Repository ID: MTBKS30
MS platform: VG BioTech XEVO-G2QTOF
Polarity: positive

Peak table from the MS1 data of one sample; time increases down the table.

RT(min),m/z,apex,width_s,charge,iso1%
5.25,450.113,1.6e2,19,-,-
5.25,195.137,1.3e2,12,-,-
5.25,203.178,1.2e2,7,-,-
5.27,530.215,3.4e2,7,-,-
5.27,637.309,2.9e2,9,-,-
5.27,595.173,2.3e2,16,-,-
5.27,662.218,2.0e2,13,-,-
5.29,1140.365,4.9e2,5,1,34
5.29,495.192,4.4e2,8,-,-
5.29,112.017,1.2e2,16,-,-
5.32,747.149,3.2e2,9,-,-
5.32,209.155,2.8e2,7,-,-
5.32,655.173,1.3e2,9,-,-
5.36,612.264,3.7e2,14,-,-
5.36,553.211,1.9e2,7,-,-
5.36,177.052,1.2e2,6,-,-
5.38,227.163,2.5e2,6,-,-
5.38,137.095,1.4e2,19,-,-
5.39,553.258,3.5e2,6,-,-
5.39,595.196,2.8e2,7,-,-
5.39,515.239,2.7e2,7,-,-
5.39,449.099,2.0e2,16,-,-
5.39,149.930,1.8e2,16,-,-
5.40,495.206,2.9e2,8,-,-
5.40,621.182,2.4e2,14,-,-
5.40,503.212,2.3e2,12,-,-
5.40,130.964,2.0e2,10,-,-
5.42,463.206,2.8e2,8,-,-
5.42,155.107,2.5e2,10,-,-
5.42,549.214,1.8e2,10,-,-
5.42,645.382,1.5e2,11,-,-
5.44,678.253,4.5e2,5,-,-
5.44,1133.341,3.3e2,7,-,-
5.44,499.238,1.2e2,7,-,-
5.48,569.230,4.2e2,10,-,-
5.48,1291.338,2.0e2,6,-,-
5.48,149.133,1.9e2,14,-,-
5.48,207.138,1.6e2,14,-,-
5.51,763.122,3.2e2,12,-,-
5.51,761.124,2.0e2,11,-,-
5.51,547.228,1.9e2,12,-,-
5.51,481.182,1.9e2,12,-,-
5.51,211.170,1.7e2,8,-,-
5.51,127.037,1.5e2,14,-,-
5.54,481.196,2.4e2,12,-,-
5.54,634.301,2.2e2,11,-,-
5.54,355.104,2.2e2,20,-,-
5.54,239.166,1.5e2,13,-,-
5.56,481.216,4.7e2,7,-,-
5.56,627.135,3.7e2,5,-,-
5.56,309.279,1.5e2,11,-,-
5.56,125.094,1.4e2,14,-,-
5.57,259.209,3.0e2,11,-,-
5.60,355.094,1.4e2,7,-,-
5.60,626.274,1.2e2,5,-,-
5.62,1295.155,2.5e2,4,-,-
5.62,181.115,1.7e2,6,-,-
5.62,661.400,1.6e2,4,-,-
5.62,175.146,1.3e2,4,-,-
5.62,186.957,1.3e2,5,-,-
5.63,656.230,2.9e2,4,-,-
5.63,712.198,1.9e2,3,-,-
5.63,465.197,1.7e2,2,-,-
5.64,181.122,3.4e2,6,-,-
5.64,712.176,3.2e2,3,-,-
5.64,365.584,2.4e2,3,-,-
5.64,589.280,1.6e2,4,-,-
5.64,644.261,1.6e2,7,-,-
5.64,183.129,1.2e2,4,-,-
5.65,1290.829,3.7e2,3,-,-
5.65,1290.473,3.1e2,2,-,-
5.65,620.291,2.1e2,4,-,-
5.65,691.254,1.9e2,3,-,-
5.65,657.218,1.6e2,3,-,-
5.65,153.125,1.5e2,29,-,-
5.65,1305.480,1.2e2,2,-,-
5.66,449.107,3.9e2,15,-,-
5.66,1289.525,3.6e2,4,-,-
5.66,139.109,2.5e2,13,-,-
5.66,677.223,2.1e2,6,-,-
5.66,343.292,1.4e2,4,-,-
5.67,158.960,4.9e2,16,-,-
5.67,625.159,3.9e2,5,-,-
5.67,967.887,3.8e2,2,-,-
5.67,704.271,3.5e2,5,-,-
5.67,625.257,3.1e2,3,-,-
5.67,1291.156,1.7e2,4,-,-
5.67,632.224,1.2e2,11,-,-
5.67,128.953,1.2e2,6,-,-
5.68,110.020,2.4e2,8,-,-
5.68,1289.153,2.2e2,6,3,238
5.68,169.978,1.5e2,10,-,-
5.68,182.986,1.2e2,8,-,-
5.69,512.193,4.7e2,8,-,-
5.69,463.180,3.6e2,4,-,-
5.69,499.190,3.0e2,5,-,-
5.69,492.164,2.5e2,4,-,-
5.70,333.087,3.0e2,5,-,-
5.70,112.020,2.2e2,6,-,-
5.70,459.166,1.7e2,5,-,-
5.73,647.255,2.5e2,7,-,-
5.73,130.965,2.0e2,11,-,-
5.73,209.153,2.0e2,14,-,-
5.73,493.183,1.9e2,8,-,-
5.73,127.040,1.5e2,9,-,-
5.75,643.404,1.8e2,7,-,-
5.75,130.051,1.3e2,10,-,-
5.76,672.221,2.0e2,8,-,-
5.76,110.023,1.3e2,4,-,-
5.76,625.365,1.2e2,6,-,-
5.77,692.218,2.9e2,6,-,-
5.77,677.248,1.6e2,6,-,-
5.78,567.213,1.6e2,9,-,-
5.81,541.230,3.4e2,8,-,-
5.81,567.223,3.4e2,12,-,-
5.81,493.175,2.0e2,8,-,-
5.81,190.957,1.8e2,15,-,-
5.81,183.137,1.3e2,8,-,-
5.81,541.210,1.2e2,8,-,-
5.83,1040.422,3.6e2,8,-,-
5.83,493.192,3.0e2,9,-,-
5.83,552.215,2.4e2,9,-,-
5.83,465.198,2.3e2,7,-,-
5.83,171.140,1.4e2,11,-,-
5.88,459.153,2.7e2,11,-,-
5.88,459.177,2.5e2,7,-,-
5.88,612.260,2.0e2,11,-,-
5.88,295.227,1.4e2,13,-,-
5.88,157.121,1.2e2,20,-,-
5.90,749.140,1.7e2,10,-,-
5.90,1298.393,1.6e2,10,-,-
5.92,748.147,1.5e2,8,-,-
5.92,644.391,1.4e2,5,-,-
5.94,527.200,3.4e2,10,-,-
5.94,543.285,1.9e2,7,-,-
5.95,909.451,2.4e2,5,-,-
5.95,745.149,1.5e2,5,-,-
5.97,564.194,4.3e2,5,-,-
5.97,163.036,3.7e2,20,-,-
5.97,169.085,2.8e2,14,-,-
5.97,323.262,1.2e2,6,-,-
6.00,616.284,1.3e2,4,-,-
6.01,110.019,2.6e2,5,-,-
6.01,188.958,1.8e2,7,-,-
6.01,239.163,1.3e2,7,-,-
6.01,149.932,1.2e2,5,-,-
6.02,751.424,1.5e2,5,-,-
6.03,449.104,3.2e2,9,-,-
6.03,646.412,1.6e2,3,-,-
6.04,550.205,2.1e2,3,-,-
6.04,912.482,2.0e2,4,-,-
6.04,611.159,1.4e2,3,-,-
6.05,186.953,2.0e2,5,-,-
6.05,449.091,1.4e2,5,-,-
6.05,169.119,1.4e2,10,-,-
6.05,523.211,1.2e2,7,-,-
6.06,139.986,2.4e2,3,-,-
6.06,530.208,2.1e2,3,-,-
6.06,398.347,1.7e2,4,-,-
6.06,171.991,1.5e2,3,-,-
6.06,639.208,1.1e2,6,-,-
6.06,985.301,1.5e2,3,-,-
6.06,984.282,1.3e2,3,-,-
6.06,547.190,1.2e2,5,-,-
6.06,130.049,1.2e2,2,-,-
6.07,603.350,2.2e2,3,-,-
6.07,579.226,2.2e2,2,-,-
6.07,355.099,1.8e2,2,-,-
6.07,301.213,1.4e2,3,-,-
6.07,355.107,2.2e2,3,-,-
6.07,147.931,1.7e2,2,-,-
6.07,611.171,1.6e2,2,-,-
6.08,497.229,4.1e2,4,-,-
6.08,610.177,2.1e2,6,-,-
6.08,130.966,1.8e2,3,-,-
6.08,503.211,1.8e2,5,-,-
6.08,190.956,1.6e2,8,-,-
6.09,441.300,3.7e2,3,-,-
6.09,640.227,3.4e2,5,-,-
6.09,581.206,1.7e2,5,-,-
6.09,442.298,1.2e2,2,-,-
6.09,625.178,4.0e2,3,-,-
6.09,579.230,2.7e2,4,-,-
6.09,186.958,1.8e2,4,-,-
6.10,153.126,1.5e2,6,-,-
6.10,563.168,1.3e2,4,-,-
6.11,661.156,2.8e2,4,-,-
6.11,498.239,1.7e2,5,-,-
6.11,630.275,1.5e2,4,-,-
6.11,617.290,1.1e2,3,-,-
6.13,634.297,3.9e2,5,-,-
6.13,110.019,3.5e2,4,-,-
6.13,629.273,2.2e2,3,-,-
6.13,574.252,2.1e2,4,-,-
6.13,538.206,1.6e2,3,-,-
6.13,496.244,1.6e2,2,-,-
6.13,102.034,1.6e2,13,-,-
6.13,213.145,1.4e2,3,-,-
6.13,483.221,1.2e2,4,-,-
6.14,640.206,2.2e2,5,-,-
